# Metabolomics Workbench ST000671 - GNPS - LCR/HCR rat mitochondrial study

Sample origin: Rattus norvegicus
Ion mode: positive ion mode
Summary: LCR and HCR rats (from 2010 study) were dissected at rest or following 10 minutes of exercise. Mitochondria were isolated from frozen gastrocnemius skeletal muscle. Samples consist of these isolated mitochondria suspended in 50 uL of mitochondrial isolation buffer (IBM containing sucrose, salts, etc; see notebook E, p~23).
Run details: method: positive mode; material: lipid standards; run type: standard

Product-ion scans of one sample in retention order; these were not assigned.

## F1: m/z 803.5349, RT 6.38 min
```text
  413.2661 [999]
  445.1933 [158]
  445.2231 [76]
  446.2053 [51]
  533.2534 [62]
  716.4676 [100]
```

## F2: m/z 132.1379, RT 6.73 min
```text
  58.0671 [90]
  71.9534 [39]
  72.0821 [26]
  86.0984 [416]
  90.0923 [14]
  114.1228 [65]
  114.1349 [114]
  132.1402 [999]
```

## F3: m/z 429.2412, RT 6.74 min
```text
  101.1150 [52]
  429.2378 [999]
```

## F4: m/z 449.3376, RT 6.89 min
```text
  59.0635 [185]
  350.3226 [47]
  449.3369 [999]
```

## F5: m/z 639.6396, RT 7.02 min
```text
  88.1137 [184]
  264.2697 [56]
  282.2850 [16]
  516.5200 [12]
  534.5245 [165]
  534.5611 [5]
  550.7842 [9]
  552.5381 [87]
  622.4903 [6]
  637.5759 [6]
  639.6379 [999]
```

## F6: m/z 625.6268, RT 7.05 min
```text
  74.0993 [57]
  264.2570 [43]
  282.2737 [45]
  534.5237 [492]
  534.5472 [185]
  552.5250 [438]
  625.6359 [999]
```

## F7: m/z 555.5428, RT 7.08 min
```text
  264.2684 [117]
  265.2723 [205]
  266.2746 [152]
  267.2835 [94]
  284.2811 [36]
  519.5186 [49]
  537.5305 [999]
  555.5355 [96]
```

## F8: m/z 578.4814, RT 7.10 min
```text
  225.1186 [326]
  264.2663 [88]
  477.3778 [594]
  561.4517 [999]
```

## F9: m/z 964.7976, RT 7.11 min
```text
  413.2660 [186]
  574.5154 [999]
  964.7904 [452]
```

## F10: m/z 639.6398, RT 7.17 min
```text
  88.1135 [214]
  264.2671 [51]
  516.5143 [9]
  534.5240 [269]
  552.5366 [95]
  639.6386 [999]
```

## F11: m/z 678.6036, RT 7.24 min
```text
  55.0592 [8]
  83.0876 [9]
  100.1128 [71]
  184.0708 [6]
  291.2300 [8]
  335.2566 [13]
  580.4968 [6]
  580.5356 [164]
  643.4930 [6]
  661.4993 [24]
  678.5984 [999]
```

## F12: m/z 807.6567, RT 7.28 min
```text
  414.2819 [22]
  579.5330 [999]
  580.5348 [60]
  720.5552 [707]
  807.6567 [621]
```

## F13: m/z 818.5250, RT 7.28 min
```text
  327.2895 [24]
  389.1712 [13]
  445.2025 [43]
  506.2567 [40]
  715.4506 [159]
  715.5046 [18]
  758.4961 [999]
  818.5198 [586]
```

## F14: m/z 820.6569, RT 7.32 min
```text
  184.0739 [111]
  580.5430 [13]
  717.4579 [11]
  721.5618 [27]
  758.5117 [21]
  760.5099 [34]
  762.5994 [999]
  820.6543 [285]
```

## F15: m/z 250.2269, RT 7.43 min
```text
  166.1285 [51]
  208.1775 [215]
  208.1844 [115]
  250.2275 [999]
```

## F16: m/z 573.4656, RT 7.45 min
```text
  59.0627 [122]
  59.0737 [31]
  573.4615 [999]
```

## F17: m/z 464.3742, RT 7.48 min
```text
  74.0996 [426]
  88.1147 [40]
  223.0642 [94]
  343.0210 [351]
  464.3696 [999]
```

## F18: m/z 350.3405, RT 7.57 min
```text
  88.1100 [57]
  98.9826 [86]
  112.0792 [11]
  113.0600 [32]
  176.9872 [81]
  249.1672 [64]
  332.9601 [56]
  332.9866 [19]
  350.3422 [999]
```

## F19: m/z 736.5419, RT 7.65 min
```text
  74.0984 [73]
  495.2669 [82]
  611.2752 [36]
  663.4683 [114]
  736.5385 [999]
```

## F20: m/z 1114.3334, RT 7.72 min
```text
  59.0619 [31]
  1114.3213 [999]
```

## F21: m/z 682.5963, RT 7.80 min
```text
  100.1120 [16]
  102.1281 [22]
  440.2010 [63]
  440.2272 [34]
  496.2638 [249]
  496.2949 [24]
  497.2698 [146]
  497.2993 [24]
  552.3347 [90]
  553.3134 [154]
  553.3370 [64]
  608.3867 [40]
  609.3741 [108]
  609.4037 [168]
  663.3494 [56]
  664.4476 [28]
  665.4597 [999]
  682.5984 [513]
```

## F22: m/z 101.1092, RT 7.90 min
```text
  55.0623 [24]
  56.0621 [185]
  59.0624 [301]
  84.0906 [215]
  101.1100 [999]
```

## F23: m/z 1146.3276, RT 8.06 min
```text
  221.0819 [8]
  266.9930 [16]
  281.0504 [32]
  297.0826 [8]
  341.0173 [35]
  355.0686 [121]
  371.1001 [96]
  429.0865 [108]
  445.1196 [79]
  503.1135 [37]
  577.1287 [6]
  1111.2400 [8]
  1111.2847 [83]
  1146.3259 [999]
```

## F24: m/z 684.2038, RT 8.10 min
```text
  73.0500 [9]
  147.0660 [14]
  207.0325 [19]
  221.0835 [33]
  266.9973 [20]
  281.0473 [28]
  295.1032 [10]
  341.0186 [143]
  355.0712 [78]
  400.9811 [20]
  415.0358 [7]
  429.0873 [188]
  445.1122 [6]
  489.0673 [8]
  682.0198 [6]
  684.2024 [999]
```

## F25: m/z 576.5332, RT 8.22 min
```text
  102.1280 [141]
  102.1351 [71]
  233.1892 [320]
  277.2267 [117]
  447.2716 [999]
  576.5342 [798]
```

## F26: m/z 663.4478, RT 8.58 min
```text
  439.2113 [107]
  495.2664 [114]
  525.8983 [84]
  551.3161 [52]
  551.3351 [172]
  551.3484 [34]
  562.3880 [104]
  576.4387 [53]
  607.3831 [424]
  663.4477 [999]
```

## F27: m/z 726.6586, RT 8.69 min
```text
  88.1145 [119]
  726.6604 [999]
```

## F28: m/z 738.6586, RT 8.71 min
```text
  100.1121 [101]
  432.2812 [26]
  433.2828 [53]
  580.5294 [148]
  703.5760 [146]
  738.6589 [999]
```

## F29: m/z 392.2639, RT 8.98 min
```text
  71.0864 [42]
  98.9772 [37]
  113.1325 [50]
  114.1382 [25]
  149.0244 [999]
  150.0267 [602]
  167.0351 [215]
  168.0377 [138]
  262.1500 [38]
  262.1566 [43]
  271.9378 [213]
  279.1591 [106]
  280.1607 [176]
  296.9171 [50]
  314.9303 [44]
  320.8898 [57]
  331.9408 [24]
  331.9980 [38]
```

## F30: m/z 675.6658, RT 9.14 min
```text
  360.3529 [204]
  640.6279 [999]
  658.6421 [41]
  675.6652 [186]
```
